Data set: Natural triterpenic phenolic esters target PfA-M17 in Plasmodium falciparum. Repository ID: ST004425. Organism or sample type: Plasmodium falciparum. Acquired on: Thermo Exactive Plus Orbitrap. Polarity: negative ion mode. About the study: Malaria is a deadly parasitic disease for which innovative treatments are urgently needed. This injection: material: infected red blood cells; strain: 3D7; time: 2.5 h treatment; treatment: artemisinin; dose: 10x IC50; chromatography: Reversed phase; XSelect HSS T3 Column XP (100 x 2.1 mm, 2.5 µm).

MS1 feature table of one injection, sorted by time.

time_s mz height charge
869 345.238 3.9e5 1
869 170.118 1.1e6 -
869 299.232 9.2e5 -
869 387.285 4.1e5 -
870 233.102 2.3e6 -
870 359.253 1.9e6 -
870 112.985 6.6e5 -
870 335.209 6.4e5 -
870 261.133 6.0e5 -
870 219.086 4.3e5 -
871 243.008 6.5e5 -
872 422.085 1.1e6 1
873 233.157 2.2e6 1
873 292.175 1.2e6 1
873 303.082 3.8e5 -
874 156.945 4.2e6 -
874 268.131 2.3e6 1
874 129.055 2.2e6 -
874 320.206 5.4e5 -
874 144.102 4.5e5 -
875 174.952 1.0e6 -
875 256.227 6.5e5 1
876 127.076 1.6e6 1
876 343.258 3.8e5 1
876 300.180 6.0e5 -
876 383.290 3.8e5 1
877 355.258 3.6e6 1
877 217.070 2.6e6 -
877 129.055 2.5e6 1
877 401.336 1.1e6 -
877 169.047 9.4e5 -
877 258.206 5.0e5 1
879 156.945 3.7e6 -
879 208.133 2.5e6 1
879 121.029 2.0e6 -
880 244.154 1.9e6 -
880 174.951 6.8e5 -
881 243.170 5.3e5 1
881 302.159 4.3e5 1
881 341.243 6.8e5 -
883 280.131 1.0e6 1
883 366.190 3.7e5 1
883 191.091 4.2e6 -
883 159.102 3.4e6 -
883 187.060 8.3e5 1
883 300.216 4.6e5 -
883 354.190 4.4e5 1
884 350.196 4.6e5 1
884 242.138 6.2e5 1
884 226.995 6.0e5 -
886 157.086 3.6e6 -
886 224.055 4.8e5 -
886 141.016 2.2e6 -
886 198.112 8.4e5 -
886 188.092 4.2e5 -
887 159.097 4.3e5 -
888 305.043 3.3e6 1
888 191.091 3.6e6 -
888 230.138 1.0e6 1
889 143.071 2.6e6 1
889 187.096 2.2e6 -
890 286.237 3.5e6 1
890 343.097 7.3e5 -
890 404.263 5.5e5 1
890 335.205 4.2e5 -
891 282.206 3.7e6 1
891 203.108 1.2e6 1
891 241.104 9.7e5 -
891 333.190 9.0e5 1
891 358.222 5.1e5 1
891 327.197 6.6e5 1
891 221.119 5.9e5 -
891 174.959 5.2e5 -
891 357.047 4.0e5 -
892 317.195 7.8e5 1
892 392.263 1.9e6 1
892 186.076 3.7e5 -
893 315.179 1.4e6 1
894 214.180 2.9e6 -
894 388.232 5.9e5 1
894 390.248 4.3e5 1
895 264.136 2.4e6 -
895 386.253 1.7e6 1
895 384.237 1.6e6 1
895 139.076 1.1e6 1
895 159.105 1.0e6 1
895 200.985 5.2e5 -
895 224.128 4.9e5 1
895 165.018 3.3e6 -
895 316.211 2.4e6 1
895 284.222 1.7e6 1
895 242.211 1.1e6 -
895 225.160 4.4e5 -
896 331.259 5.7e5 -
897 264.136 2.7e6 1
898 145.086 3.1e6 -
898 286.165 9.5e5 1
899 173.081 3.4e6 -
899 226.144 2.3e6 1
899 143.107 6.3e5 -
899 144.102 4.5e5 -
900 320.061 1.6e6 1
900 345.274 2.8e6 1
900 191.019 2.5e6 -
900 285.253 4.2e5 1
901 111.081 3.7e6 -
902 374.253 5.5e5 1
902 144.066 2.4e6 1
903 146.089 2.6e6 1
903 243.170 5.6e5 1
904 156.945 3.0e6 -
904 319.174 8.1e5 1
904 406.242 6.8e5 1
904 247.117 6.3e5 1
905 347.169 1.7e6 1
905 402.248 1.4e6 1
905 258.206 9.5e5 1
905 371.026 3.8e5 -
906 225.112 1.9e6 1
906 188.092 2.1e6 -
906 145.069 4.2e5 1
909 188.092 3.0e6 1
909 217.070 2.5e6 -
910 156.945 3.3e6 -
910 304.551 9.6e5 2
910 610.110 8.1e5 1
910 214.180 2.4e6 -
911 217.070 3.2e6 1
912 189.076 8.3e5 1
912 256.227 7.9e5 1
912 142.087 6.3e5 -
912 128.107 4.9e5 1
912 287.196 4.4e5 1
913 202.107 1.1e6 1
914 159.065 2.9e6 1
914 214.180 2.4e6 -
914 142.123 1.1e6 -
915 187.096 3.6e6 -
915 137.024 1.8e6 -
915 174.952 5.2e5 -
916 284.222 3.0e6 1
916 328.248 2.5e6 1
916 302.232 8.3e5 1
916 402.009 7.0e5 1
916 657.938 6.7e5 1
916 503.957 4.2e5 -
916 579.024 4.5e5 1
917 465.980 9.5e5 1
917 169.086 5.6e5 1
917 188.100 4.2e5 -
917 137.024 3.8e6 1
917 171.065 1.6e6 1
917 300.216 9.2e5 1
917 270.206 6.1e5 1
918 154.123 2.0e6 -
918 172.097 1.3e6 1
918 274.165 3.0e6 1
918 203.091 4.8e5 1
920 345.238 1.1e6 1
920 137.060 4.0e5 -
921 191.091 2.1e6 -
921 303.191 2.1e6 -
921 182.117 6.6e5 -
921 300.180 6.5e5 1
921 230.138 5.8e5 1
921 290.159 1.0e6 1
921 266.115 6.5e5 1
922 265.954 3.8e6 -
922 166.974 3.2e6 -
922 375.248 3.8e5 1
923 226.144 3.2e6 1
923 286.164 1.5e6 1
923 162.981 6.7e5 -
923 286.932 1.1e6 -
923 262.120 3.7e5 1
924 390.248 1.4e6 1
924 241.319 4.0e5 -
924 552.890 4.0e5 -
924 185.081 3.1e6 1
924 442.015 6.7e5 1
924 432.258 5.1e5 1
925 748.916 1.4e6 1
925 306.190 2.4e6 1
925 402.993 1.7e6 1
925 491.331 4.6e5 1
926 658.922 8.9e5 1
927 420.258 7.8e5 1
927 264.958 7.8e5 -
927 168.102 4.1e5 -
928 158.118 2.4e6 1
928 159.102 3.6e6 -
928 400.942 6.3e5 -
929 208.133 6.6e5 1
929 229.143 6.4e5 -
930 288.180 3.9e6 -
930 289.164 1.9e6 1
930 186.112 1.6e6 1
930 141.091 8.1e5 1
930 252.489 4.1e5 -
930 258.170 3.9e5 1
932 426.020 3.1e6 1
933 527.967 1.7e6 1
933 703.930 4.8e5 1
934 480.980 3.3e6 1
936 411.393 5.8e5 1
936 357.274 4.5e5 1
937 288.144 4.5e5 1
938 286.237 4.0e6 1
938 489.991 1.5e6 1
938 386.253 3.7e5 1
940 404.263 1.8e6 1
940 298.237 2.7e6 1
940 533.415 4.0e5 1
941 545.415 4.9e5 1
942 415.352 2.4e6 1
942 391.308 8.2e5 1
942 355.331 5.6e5 1
944 329.243 5.2e5 1
944 256.227 2.3e6 1
944 300.253 1.1e6 1
944 300.180 4.1e5 1
944 258.133 3.8e5 1
949 343.259 5.0e5 1
949 332.206 4.7e5 1
949 368.183 4.2e5 1
951 272.222 1.3e6 1
951 401.337 6.6e5 -
956 260.185 3.8e5 1
957 270.206 2.4e6 1
957 356.206 6.0e5 1
957 286.165 4.7e5 1
959 300.216 1.0e6 1
959 296.185 5.0e5 1
959 399.321 7.1e5 1
960 268.227 1.4e6 1
961 254.211 1.3e6 1
967 284.222 5.4e5 1
968 273.181 9.4e5 1
971 397.305 2.2e6 1
973 319.211 1.6e6 1
973 432.258 8.8e5 1
973 388.269 4.1e5 1
976 456.295 5.6e5 1
976 445.326 3.7e5 1
976 261.133 1.7e6 1
977 296.185 1.5e6 1
978 290.196 4.3e5 1
979 448.290 4.7e5 1
979 533.414 9.1e5 1
979 270.170 4.6e5 1
979 390.248 4.4e5 -
980 476.368 2.0e6 1
980 387.285 7.3e5 1
980 350.217 4.1e5 1
982 385.269 1.1e6 1
982 443.311 4.2e5 1
983 282.146 1.7e6 1
983 287.196 2.3e6 1
983 395.290 8.5e5 1
983 315.227 3.8e5 1
985 515.404 5.5e5 1
986 345.238 9.6e5 1
986 314.196 1.5e6 1
986 270.242 1.5e6 1
986 517.420 3.8e5 1
987 268.227 2.7e6 1
988 299.232 4.2e5 1
989 264.243 7.8e5 1
990 258.170 3.0e6 1
990 420.258 1.5e6 1
990 296.221 4.1e5 1
991 274.165 1.6e6 1
992 259.165 1.1e6 1
992 295.141 3.8e5 1
992 393.287 5.4e5 1
993 357.311 3.2e6 1
993 447.305 4.6e5 1
995 459.305 2.5e6 1
995 472.300 4.1e5 1
995 570.446 7.4e5 1
995 440.311 4.6e5 1
996 634.317 6.5e5 1
996 266.175 5.5e5 1
998 413.336 4.3e5 -
998 279.206 4.2e5 1
999 270.170 4.6e5 -
1000 343.258 1.2e6 1
1000 302.195 5.4e5 1
1000 547.430 2.5e6 1
1000 528.435 6.4e5 1
1000 513.424 3.9e5 1
1002 289.164 6.0e5 1
1002 545.414 6.8e5 1
1003 344.242 4.7e5 -
1007 258.133 5.4e5 1
1008 314.195 1.6e6 1
1009 559.393 6.5e5 1
1009 332.260 3.8e5 -
1009 533.414 3.8e5 1
1011 359.253 1.8e6 1
1011 600.493 5.4e5 1
1011 601.513 1.7e6 1
1011 355.258 6.5e5 -
1013 345.274 4.3e5 1
1013 285.253 8.9e5 1
1013 300.262 3.9e5 -
1014 459.378 1.9e6 1
1014 314.268 6.5e5 1
1014 355.295 5.7e5 1
1014 544.430 5.5e5 1
1014 445.362 4.1e5 1
1017 351.263 5.5e5 1
1017 330.227 3.9e5 -
1018 529.419 2.3e6 1
1018 515.404 5.2e5 1
1019 387.284 1.1e6 1
1019 426.104 3.8e5 1
1019 316.211 1.6e6 1
1019 264.136 7.6e5 1
1019 457.326 4.3e5 1
1021 429.367 2.4e6 1
1021 261.133 2.4e6 1
1021 252.195 6.8e5 1
1021 499.409 3.1e6 1
1022 513.388 2.9e6 1
1022 443.347 1.1e6 1
1024 445.697 6.4e5 2
1025 531.399 5.7e5 1
1026 284.186 1.4e6 1
1026 318.190 4.5e5 1
1029 497.394 7.4e5 1
1030 483.414 1.1e6 1
1030 332.260 8.8e5 1
1030 300.217 4.9e5 1
1030 284.257 9.9e5 1
1031 344.242 4.1e5 1
1031 487.300 4.3e5 1
1032 258.133 3.8e6 1
1032 256.154 1.2e6 1
1032 302.159 6.8e5 1
1033 270.207 4.4e5 -
1034 397.305 3.5e6 1
1034 258.169 8.5e5 1
1034 337.284 4.3e5 1
1035 286.201 6.8e5 1
1038 368.183 8.0e5 1
1038 332.206 2.8e6 1
1038 250.180 6.5e5 1
1038 395.289 4.5e5 1
1039 271.238 6.0e5 -
1040 278.175 2.0e6 1
1040 545.342 2.0e6 1
1040 338.196 1.1e6 1
1040 375.276 4.1e5 1
1041 339.300 9.5e5 1
1041 420.285 3.8e5 1
1041 441.295 1.4e6 1
1041 491.310 9.2e5 1
1041 425.300 5.1e5 1
1041 496.373 3.9e5 1
1042 353.047 4.2e6 1
1042 399.321 2.7e6 1
1042 425.264 1.8e6 1
1042 552.435 1.6e6 1
1042 459.305 9.9e5 1
1042 371.253 3.8e5 1
1042 499.300 4.0e5 1
1043 353.279 2.8e6 1
1043 439.279 5.0e5 1
1045 427.315 4.4e5 1
1045 296.185 1.1e6 1
1045 422.301 8.8e5 1
1045 457.290 4.8e5 1
1045 330.227 4.0e5 1
1046 428.311 6.4e5 1
1047 274.201 3.5e6 1
1047 282.170 4.6e5 1
1047 302.232 4.1e5 1
1048 260.149 1.6e6 1
1048 356.206 4.9e5 1
1048 429.367 9.3e5 1
1048 485.430 8.8e5 1
1048 457.399 6.2e5 1
1048 480.415 6.0e5 1
1048 262.165 5.3e5 1
1048 433.354 3.9e5 1
1049 499.409 3.8e6 1
1049 316.211 2.5e6 1
1049 332.260 1.8e6 1
1049 266.211 7.5e5 1
1049 331.263 4.4e5 1
1051 314.196 2.0e6 1
1051 453.440 3.7e5 1
1052 624.529 3.8e5 1
1052 264.195 4.3e6 1
1052 282.242 1.4e6 1
1052 566.451 5.5e5 1
1053 564.435 4.8e5 -
1054 441.332 2.0e6 1
1054 434.301 4.4e5 -
